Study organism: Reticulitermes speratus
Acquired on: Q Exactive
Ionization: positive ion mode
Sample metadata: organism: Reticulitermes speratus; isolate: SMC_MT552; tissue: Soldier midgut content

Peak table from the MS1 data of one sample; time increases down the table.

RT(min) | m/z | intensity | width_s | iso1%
28.40 | 677.4940 | 1.2e5 | 7 | -
28.40 | 220.9346 | 9.8e4 | 824 | -
28.40 | 533.3403 | 8.9e4 | 19 | 28
28.40 | 761.3851 | 8.7e4 | 9 | 61
28.40 | 790.5176 | 7.6e4 | 11 | -
28.40 | 329.1206 | 6.2e4 | 20 | -
28.40 | 343.1732 | 5.6e4 | 17 | -
28.40 | 357.2357 | 4.6e4 | 19 | -
28.40 | 399.3466 | 4.5e4 | 11 | -
28.40 | 273.1849 | 4.4e4 | 29 | -
28.40 | 335.0326 | 4.4e4 | 186 | -
28.40 | 373.9630 | 4.2e4 | 22 | -
28.40 | 355.2843 | 3.6e4 | 19 | -
28.40 | 222.1125 | 3.3e4 | 17 | -
28.40 | 432.2804 | 2.8e4 | 24 | -
28.43 | 622.3742 | 9.2e4 | 9 | -
28.43 | 803.4998 | 8.6e4 | 11 | -
28.43 | 287.0737 | 7.3e4 | 16 | -
28.43 | 490.3178 | 5.3e4 | 22 | -
28.43 | 526.4317 | 5.2e4 | 17 | -
28.43 | 290.9126 | 5.0e4 | 11 | -
28.43 | 776.3524 | 4.5e4 | 9 | -
28.43 | 342.9623 | 4.5e4 | 16 | -
28.43 | 372.8829 | 4.1e4 | 35 | -
28.43 | 350.0603 | 4.1e4 | 29 | -
28.43 | 714.3807 | 4.0e4 | 9 | -
28.43 | 348.9223 | 3.9e4 | 11 | -
28.43 | 342.2637 | 3.6e4 | 35 | -
28.43 | 513.8424 | 3.5e4 | 25 | -
28.43 | 258.8994 | 3.4e4 | 45 | -
28.43 | 379.7501 | 3.3e4 | 9 | -
28.43 | 783.3764 | 3.1e4 | 14 | -
28.43 | 337.1968 | 2.9e4 | 16 | -
28.43 | 304.1755 | 2.8e4 | 19 | -
28.43 | 386.2536 | 2.7e4 | 41 | -
28.43 | 239.1430 | 2.7e4 | 114 | -
28.43 | 371.1677 | 2.5e4 | 22 | -
28.43 | 326.9961 | 2.4e4 | 31 | -
28.43 | 264.9608 | 2.3e4 | 62 | -
28.43 | 279.0323 | 2.2e4 | 38 | -
28.46 | 322.8683 | 4.0e4 | 22 | -
28.46 | 547.5201 | 3.8e4 | 14 | -
28.46 | 282.9049 | 3.7e4 | 22 | -
28.46 | 365.8666 | 3.6e4 | 25 | -
28.46 | 318.9076 | 3.4e4 | 36 | -
28.46 | 241.2036 | 3.1e4 | 19 | -
28.46 | 236.9569 | 2.8e4 | 16 | -
28.46 | 354.1152 | 2.6e4 | 24 | -
28.46 | 227.0161 | 2.5e4 | 19 | -
28.49 | 350.8922 | 3.8e4 | 39 | -
28.49 | 446.2913 | 3.8e4 | 19 | -
28.49 | 247.1047 | 2.6e4 | 26 | -
28.49 | 269.1747 | 2.2e4 | 24 | -
28.55 | 840.5240 | 3.1e4 | 12 | -
28.60 | 379.2490 | 4.4e4 | 29 | -
28.60 | 830.5547 | 3.9e4 | 15 | -
28.63 | 293.8841 | 3.8e4 | 7 | -
28.63 | 377.0185 | 3.2e4 | 16 | -
28.63 | 687.2021 | 2.4e4 | 102 | -
28.63 | 304.3075 | 2.3e4 | 27 | -
28.71 | 422.1028 | 2.3e4 | 18 | -
28.74 | 670.2421 | 2.2e4 | 11 | -
28.77 | 882.5703 | 2.3e4 | 13 | -
28.79 | 350.9825 | 2.4e4 | 46 | -
28.87 | 615.4867 | 5.2e4 | 12 | -
28.91 | 266.9381 | 4.2e4 | 22 | -
28.94 | 780.5392 | 3.5e4 | 9 | -
28.94 | 784.4901 | 2.2e4 | 24 | -
28.97 | 357.3000 | 5.1e4 | 46 | -
28.97 | 826.5963 | 4.2e4 | 14 | -
28.97 | 294.8671 | 3.2e4 | 126 | -
28.97 | 761.2207 | 3.0e4 | 166 | -
28.97 | 230.1237 | 2.9e4 | 24 | -
28.99 | 245.1747 | 4.5e4 | 30 | -
28.99 | 273.0620 | 2.6e4 | 15 | -
29.02 | 458.4204 | 5.3e4 | 16 | -
29.02 | 254.8810 | 3.3e4 | 72 | -
29.02 | 850.5443 | 3.3e4 | 14 | -
29.02 | 658.5103 | 2.8e4 | 27 | -
29.02 | 356.9090 | 2.6e4 | 16 | -
29.05 | 315.2529 | 6.6e4 | 14 | -
29.05 | 807.5584 | 3.6e4 | 54 | -
29.05 | 310.8405 | 2.3e4 | 14 | -
29.07 | 304.8956 | 1.0e5 | 677 | -
29.07 | 242.9254 | 4.4e4 | 28 | -
29.07 | 728.5225 | 4.4e4 | 21 | -
29.07 | 321.2466 | 3.9e4 | 39 | -
29.13 | 239.1277 | 2.9e4 | 76 | -
29.13 | 328.0113 | 2.7e4 | 33 | -
29.13 | 345.9393 | 2.6e4 | 165 | -
29.13 | 277.9099 | 2.4e4 | 109 | -
29.13 | 571.2794 | 2.3e4 | 9 | -
29.17 | 425.3627 | 3.4e4 | 52 | -
29.17 | 431.2383 | 3.1e4 | 61 | -
29.17 | 336.8433 | 2.8e4 | 31 | -
29.17 | 489.1463 | 2.7e4 | 9 | -
29.17 | 434.8533 | 2.6e4 | 183 | -
29.17 | 289.9899 | 2.6e4 | 77 | -
29.17 | 273.0620 | 2.2e4 | 71 | -
29.20 | 466.1401 | 1.0e5 | 13 | -
